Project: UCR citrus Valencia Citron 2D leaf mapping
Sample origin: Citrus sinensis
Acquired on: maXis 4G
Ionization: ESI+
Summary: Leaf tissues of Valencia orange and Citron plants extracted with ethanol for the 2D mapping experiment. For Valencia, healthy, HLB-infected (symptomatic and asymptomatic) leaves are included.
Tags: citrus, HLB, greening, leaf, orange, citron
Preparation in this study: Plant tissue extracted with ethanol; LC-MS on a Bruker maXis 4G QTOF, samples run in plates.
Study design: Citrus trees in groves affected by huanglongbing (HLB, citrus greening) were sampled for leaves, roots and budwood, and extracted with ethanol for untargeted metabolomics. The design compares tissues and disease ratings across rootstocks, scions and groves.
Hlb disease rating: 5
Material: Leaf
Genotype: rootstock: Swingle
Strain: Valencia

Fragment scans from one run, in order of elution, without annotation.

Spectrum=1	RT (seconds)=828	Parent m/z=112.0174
110.0139   153
109.0139   238
108.8791   104
107.0110   182
106.9903   75
106.0138   417
105.0608   111
101.0106   94
100.0129   443
99.0074   114
98.0061   456
97.1174   101
97.0897   55
97.0091   999
89.0025   185
88.0038   192
84.0810   85
78.9983   264
$$$$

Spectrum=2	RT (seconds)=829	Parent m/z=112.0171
112.0184   245
110.0150   116
109.9319   46
109.0062   68
108.8669   33
107.8554   37
106.0139   500
102.9519   41
101.9737   85
100.0130   60
99.0019   75
98.0046   226
97.0089   999
89.9999   41
89.0019   172
88.0042   253
85.0407   72
$$$$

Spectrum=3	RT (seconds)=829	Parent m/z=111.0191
111.0168   171
108.9303   64
107.0132   96
106.0128   486
101.0123   64
100.0093   275
98.0108   128
97.0082   999
92.9717   83
89.0044   152
88.0052   171
85.0393   80
$$$$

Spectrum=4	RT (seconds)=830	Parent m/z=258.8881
257.1313   85
257.1123   123
244.0714   145
243.0639   81
240.2632   128
229.0518   81
218.9194   136
218.0917   170
217.1533   89
217.1088   128
216.1215   98
215.1010   85
201.0578   174
199.0902   98
192.9081   115
190.9028   106
188.1158   98
174.1046   102
164.0984   98
161.1085   111
135.0634   106
90.9743   999
$$$$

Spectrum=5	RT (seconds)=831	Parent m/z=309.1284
309.1301   999
307.1183   177
303.9584   109
270.0878   106
255.8914   79
253.1742   75
251.0099   64
250.1777   75
249.1632   87
240.9695   75
226.9339   102
184.8909   147
183.1724   87
180.0774   68
159.0900   102
150.0568   79
140.9068   98
139.1457   75
138.9144   94
107.9659   106
82.9435   79
80.9477   147
$$$$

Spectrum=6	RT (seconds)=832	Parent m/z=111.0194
111.0216   111
109.0133   85
108.0765   76
107.9627   47
106.0139   251
101.0122   79
100.0127   88
97.1034   126
97.0078   999
88.0044   172
84.9441   117
78.9967   73
$$$$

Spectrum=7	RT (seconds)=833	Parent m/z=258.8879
257.1649   75
257.1064   90
256.1044   61
249.9178   83
241.0788   86
240.2766   126
231.1838   119
228.8859   72
216.0698   83
214.0505   57
200.1171   57
187.0956   72
175.1073   119
169.0598   97
143.9929   83
125.9741   86
91.9768   111
90.9750   999
82.0521   57
$$$$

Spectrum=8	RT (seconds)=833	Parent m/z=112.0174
112.0167   104
109.0190   200
108.9662   43
107.8471   53
107.0154   123
106.0126   740
101.0119   93
100.0116   171
99.0041   158
98.0139   139
97.9996   80
97.0087   999
96.0443   67
93.0021   91
89.0025   77
88.0042   780
79.0000   139
$$$$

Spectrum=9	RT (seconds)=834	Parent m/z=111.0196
109.0173   265
106.0135   276
100.0119   67
98.0066   328
97.0097   999
91.0047   86
89.0011   198
88.0610   78
88.0033   671
84.9944   86
$$$$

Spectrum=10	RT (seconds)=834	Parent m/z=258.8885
257.1335   95
252.8980   154
243.0673   149
242.1246   54
233.8952   99
232.1547   95
229.0504   95
228.0686   127
217.1507   77
216.1158   95
203.0728   127
192.8738   68
191.9057   68
190.8771   104
174.1224   50
153.1443   95
153.0540   181
132.9726   95
90.9750   999
$$$$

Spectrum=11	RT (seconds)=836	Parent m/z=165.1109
165.1095   999
163.1025   47
150.0811   79
150.0656   52
149.0888   69
149.0700   71
148.0865   374
139.0842   76
125.0756   118
122.0834   59
119.9727   118
84.0443   62
$$$$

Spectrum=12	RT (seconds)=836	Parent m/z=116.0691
116.0675   999
110.9561   43
75.0543   32
74.9349   62
$$$$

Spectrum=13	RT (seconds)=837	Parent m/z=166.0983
166.0978   999
150.0871   54
149.0703   106
148.0870   108
137.1019   49
125.0744   95
124.0896   172
124.0452   67
123.0892   82
121.9472   54
120.9660   113
110.0679   44
108.0391   51
106.0634   51
106.0350   67
83.0591   116
80.9466   118
$$$$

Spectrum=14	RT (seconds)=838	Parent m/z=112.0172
110.0155   273
107.0064   91
106.0151   522
100.1007   83
99.9981   136
99.8819   57
98.0063   503
97.0082   999
89.0020   250
88.0028   901
79.0024   133
$$$$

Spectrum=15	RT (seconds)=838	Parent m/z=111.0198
111.0197   568
109.0175   126
106.0129   535
100.0135   218
98.0057   491
97.0089   999
88.9999   142
88.0034   327
82.9407   126
$$$$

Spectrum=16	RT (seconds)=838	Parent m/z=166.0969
166.0993   999
164.0159   37
149.1107   90
149.0552   74
147.0901   67
136.0979   90
133.9687   84
125.0807   344
124.0853   782
123.0905   50
108.0469   140
107.0361   53
84.0640   77
84.0423   177
83.0620   100
82.9430   67
80.9474   87
$$$$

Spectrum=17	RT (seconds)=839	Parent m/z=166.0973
166.0982   999
164.0611   69
149.0844   80
148.0826   125
125.0775   76
124.0884   279
124.0692   56
122.0967   38
83.0616   89
83.0445   65
$$$$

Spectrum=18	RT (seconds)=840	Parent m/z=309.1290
309.1302   999
307.1548   109
268.3016   128
266.2830   75
264.1110   75
262.8634   75
240.9676   68
236.1141   106
226.9544   68
215.0901   90
209.1333   64
164.0337   117
147.0007   90
146.9875   106
138.9031   49
82.9414   189
$$$$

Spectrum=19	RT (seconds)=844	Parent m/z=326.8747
286.9124   56
284.8150   49
279.8994   114
271.9175   58
261.8899   251
253.9092   54
252.9128   72
243.8894   56
235.8925   56
233.8979   130
230.8861   65
215.8948   65
210.8846   77
208.9110   44
207.8674   56
203.8875   51
198.0641   47
192.8729   121
161.0721   47
158.9613   999
118.9661   51
90.9743   480
$$$$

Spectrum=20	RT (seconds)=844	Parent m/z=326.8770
299.1640   100
284.9096   305
279.8949   139
271.0923   239
261.8928   239
258.8872   108
247.9067   85
245.8804   197
244.8814   85
241.9904   108
239.0631   116
233.8953   123
192.1026   112
190.8972   266
189.0475   96
186.2209   100
158.9631   999
146.9124   120
134.9825   108
128.9576   127
90.9747   883
80.0154   131
$$$$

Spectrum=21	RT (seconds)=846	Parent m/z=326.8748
304.9074   103
302.8954   84
284.9171   130
281.8912   95
281.0351   84
280.9069   137
279.9019   362
265.8883   88
263.8016   88
262.9058   126
261.8933   435
251.9076   156
244.8915   137
238.8809   191
215.0721   88
209.9068   84
198.9870   92
184.0452   145
159.9713   80
158.9614   999
144.0579   92
90.9759   961
$$$$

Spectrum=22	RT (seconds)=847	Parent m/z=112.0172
110.0132   100
109.0237   179
109.0082   79
107.0104   444
106.0141   730
104.9461   90
101.0130   82
98.0042   190
97.0094   999
89.0024   90
88.0658   115
88.0055   301
84.0557   118
83.0616   72
$$$$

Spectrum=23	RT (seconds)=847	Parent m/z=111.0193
109.0187   159
107.0139   188
106.0132   344
100.0127   91
98.0055   264
97.0088   999
88.0074   261
78.9998   118
$$$$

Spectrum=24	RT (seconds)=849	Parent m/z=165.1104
165.1142   999
150.0675   79
149.0788   72
149.0557   109
148.0808   72
129.9708   136
124.0859   897
123.0928   189
98.9169   68
83.0581   102
$$$$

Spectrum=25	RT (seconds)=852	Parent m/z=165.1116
165.1105   999
150.0202   52
148.0882   186
147.0895   67
145.9550   85
136.0770   97
126.0770   158
125.1133   97
125.0828   174
124.0872   283
124.0608   61
124.0256   58
120.9772   116
119.9744   79
98.0661   58
94.9837   55
83.0577   61
81.0392   85
80.9458   88
$$$$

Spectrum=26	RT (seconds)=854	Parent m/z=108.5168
81.0525   599
80.0514   999
$$$$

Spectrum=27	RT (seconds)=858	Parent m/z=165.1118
165.1100   999
148.0861   180
147.0860   54
145.9538   39
137.9885   63
136.0862   52
129.9727   46
125.0829   215
124.0863   139
124.0548   46
123.0483   46
123.0294   63
119.9738   37
118.9558   59
84.0766   37
83.0563   87
$$$$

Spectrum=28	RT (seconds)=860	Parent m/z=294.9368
293.1915   77
272.1892   97
254.2694   105
253.0716   89
252.1146   74
248.0060   97
235.2393   66
228.8283   85
227.9512   155
226.9460   325
225.0952   101
224.8689   139
176.9820   101
162.1048   108
160.0310   77
159.1041   135
158.9604   573
136.0835   89
97.1009   81
90.9752   999
$$$$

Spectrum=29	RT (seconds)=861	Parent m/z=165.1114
165.1100   999
154.9824   34
149.1032   81
148.0787   65
138.1030   39
126.0714   33
125.0724   26
124.0855   249
102.0988   36
83.0581   46
81.0684   26
80.9460   39
$$$$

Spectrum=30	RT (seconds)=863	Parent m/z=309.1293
309.1309   999
306.9778   87
285.9598   62
268.2999   182
252.9660   165
251.1024   87
250.9620   78
240.8963   116
239.0438   70
140.9027   239
128.0185   95
106.9478   70
82.9425   165
$$$$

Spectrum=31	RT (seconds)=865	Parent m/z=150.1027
150.1000   999
134.9488   152
134.0568   96
133.0718   260
132.0559   62
111.0670   124
110.0851   113
94.0675   231
80.9470   203
$$$$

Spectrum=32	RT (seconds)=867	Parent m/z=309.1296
309.1320   999
268.2963   134
262.8721   80
241.1208   67
241.0213   104
224.0942   55
213.0458   80
191.9045   60
184.8866   85
176.0915   55
174.9327   139
174.0569   60
170.9711   67
162.9047   57
158.9619   204
153.1620   70
140.9031   132
138.9050   137
106.9504   162
90.9758   296
82.9445   211
80.9475   286
$$$$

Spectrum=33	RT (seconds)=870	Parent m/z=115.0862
115.0861   999
90.9955   124
$$$$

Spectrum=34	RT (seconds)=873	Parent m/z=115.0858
115.0865   999
111.5109   94
$$$$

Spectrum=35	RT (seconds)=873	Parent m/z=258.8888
257.2063   60
257.1751   56
241.0985   48
233.1819   68
219.1591   108
215.0370   76
206.1189   80
185.1094   56
181.0547   72
178.1372   96
177.1218   92
159.0890   84
133.0635   108
90.9759   999
82.9467   52
$$$$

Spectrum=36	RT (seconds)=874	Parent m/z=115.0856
115.0857   999
92.9458   94
$$$$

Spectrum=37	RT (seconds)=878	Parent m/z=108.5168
107.0164   330
101.0078   155
98.0119   999
96.0088   129
88.0059   118
87.0038   160
80.9357   124
$$$$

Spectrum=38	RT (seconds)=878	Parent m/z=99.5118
98.0044   149
97.0089   999
94.9436   43
88.0036   452
78.9981   61
$$$$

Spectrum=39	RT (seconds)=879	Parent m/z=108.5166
106.0141   62
105.0128   93
100.0124   46
99.1329   42
99.0142   54
98.0120   765
97.9513   52
97.0086   209
96.0096   576
95.0078   103
88.0063   95
87.0046   999
86.9474   62
86.0030   56
83.9951   44
82.1174   95
79.9383   56
77.9986   123
$$$$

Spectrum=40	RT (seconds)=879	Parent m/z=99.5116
98.0059   129
97.0089   999
96.0081   136
92.9485   31
90.9472   32
89.0015   63
88.0035   475
87.0040   66
78.9982   54
$$$$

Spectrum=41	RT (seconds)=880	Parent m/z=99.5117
98.0045   72
97.0091   999
96.9429   30
96.0084   134
90.9474   42
89.1073   32
88.0033   364
87.0034   244
79.9949   35
78.9981   68
74.9375   71
$$$$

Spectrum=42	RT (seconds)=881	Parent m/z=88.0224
86.0102   999
85.0047   366
78.0013   658
76.9309   561
74.9283   390
$$$$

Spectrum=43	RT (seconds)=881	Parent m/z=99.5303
98.0060   232
97.0089   999
96.9885   34
96.0091   547
91.0034   33
90.9453   67
88.9990   54
88.0225   187
88.0048   255
87.0038   497
79.0171   39
78.9992   88
78.9726   39
76.9960   31
$$$$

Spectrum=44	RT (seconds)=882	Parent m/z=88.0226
88.0215   266
86.0058   999
85.9916   347
85.0100   314
$$$$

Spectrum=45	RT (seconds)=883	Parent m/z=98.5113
97.0092   243
96.0093   999
95.0118   37
88.0037   30
87.0041   716
86.0056   70
79.0187   31
$$$$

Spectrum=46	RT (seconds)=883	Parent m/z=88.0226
86.0203   379
86.0055   999
77.9985   405
$$$$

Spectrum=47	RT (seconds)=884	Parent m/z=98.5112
97.0094   65
96.0078   919
95.0116   45
87.0032   999
77.9974   50
$$$$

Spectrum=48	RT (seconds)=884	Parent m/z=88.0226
86.0057   380
77.9963   999
77.0007   464
74.9370   253
$$$$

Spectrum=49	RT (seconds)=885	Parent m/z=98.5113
97.0080   70
96.0084   865
95.0102   36
87.0037   999
86.0062   52
77.9982   97
$$$$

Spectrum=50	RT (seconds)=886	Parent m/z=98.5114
97.0100   66
96.0089   982
90.9451   31
88.0218   34
87.0033   999
86.0060   78
82.9962   45
77.9979   35
$$$$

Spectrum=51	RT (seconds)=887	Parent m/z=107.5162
105.0176   313
104.0362   173
99.0119   246
98.0136   286
95.0109   400
87.0030   180
86.0069   999
85.0060   166
77.0023   160
$$$$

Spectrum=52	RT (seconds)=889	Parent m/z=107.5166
99.0005   215
98.0127   220
97.0009   215
96.0110   177
95.0109   999
88.9519   91
86.0051   306
$$$$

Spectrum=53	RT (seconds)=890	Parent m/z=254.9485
251.8883   154
250.9330   211
249.9487   110
248.9104   244
241.9036   138
236.9381   317
233.8728   138
231.9362   231
231.8450   150
231.2803   199
228.9050   130
228.2328   122
213.9194   999
211.9261   106
203.9433   110
201.9200   110
186.9279   142
184.9691   138
179.8963   97
176.9343   114
169.9367   215
131.9748   118
$$$$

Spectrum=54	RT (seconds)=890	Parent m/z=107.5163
105.0404   262
98.0147   525
97.0063   212
96.0094   262
95.0111   483
87.0062   178
86.0059   999
77.0021   186
$$$$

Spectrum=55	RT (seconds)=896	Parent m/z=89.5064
87.0033   999
77.9973   69
$$$$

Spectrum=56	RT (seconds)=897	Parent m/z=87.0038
87.0032   999
78.0002   164
$$$$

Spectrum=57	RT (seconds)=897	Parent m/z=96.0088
96.0074   199
90.9478   68
87.0039   999
86.9675   34
86.0069   153
77.9974   64
$$$$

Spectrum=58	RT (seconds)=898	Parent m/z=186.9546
181.9507   999
179.9545   90
163.9406   644
159.9683   105
154.9648   97
153.9539   252
146.9612   252
145.9327   90
142.9645   102
136.9514   205
134.9822   160
128.9511   437
119.9740   102
119.9491   290
118.9402   427
117.9797   310
116.9697   130
115.9767   85
114.9691   240
107.9487   172
105.9351   267
90.9470   212
$$$$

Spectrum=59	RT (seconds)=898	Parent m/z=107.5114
105.0123   44
99.9454   114
96.0086   518
95.0094   42
90.9468   83
88.9517   49
87.0035   999
$$$$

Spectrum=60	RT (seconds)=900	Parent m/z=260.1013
257.9701   478
236.9513   520
235.9150   500
231.0616   458
229.1662   832
227.0693   978
218.9161   624
217.8583   458
215.0275   583
203.0346   999
201.8831   458
201.0530   728
189.0538   916
187.0372   624
178.0096   624
176.0684   583
173.0524   916
158.0346   437
157.0654   458
136.9448   645
118.0470   687
95.0746   645
$$$$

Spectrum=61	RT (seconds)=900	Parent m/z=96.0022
90.9464   316
89.9370   62
87.0040   999
81.9378   56
$$$$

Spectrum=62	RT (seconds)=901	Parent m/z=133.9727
133.9716   103
131.9677   183
128.9583   80
122.0172   80
121.9938   129
113.9629   410
111.0158   120
108.9899   134
108.9563   120
103.9476   116
100.9401   62
99.0059   103
98.0074   143
97.0064   94
90.9477   999
90.9037   156
88.0022   71
$$$$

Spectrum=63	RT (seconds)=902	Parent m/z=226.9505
204.9661   868
204.9429   232
203.9389   172
202.9626   268
186.9568   541
186.0607   208
184.9733   571
181.9468   630
179.9734   196
179.9543   380
163.9406   999
161.9718   196
159.9649   541
145.9255   345
144.9688   190
139.0598   202
136.9475   464
134.9613   196
124.9581   178
114.9692   701
90.9493   422
88.9303   190
$$$$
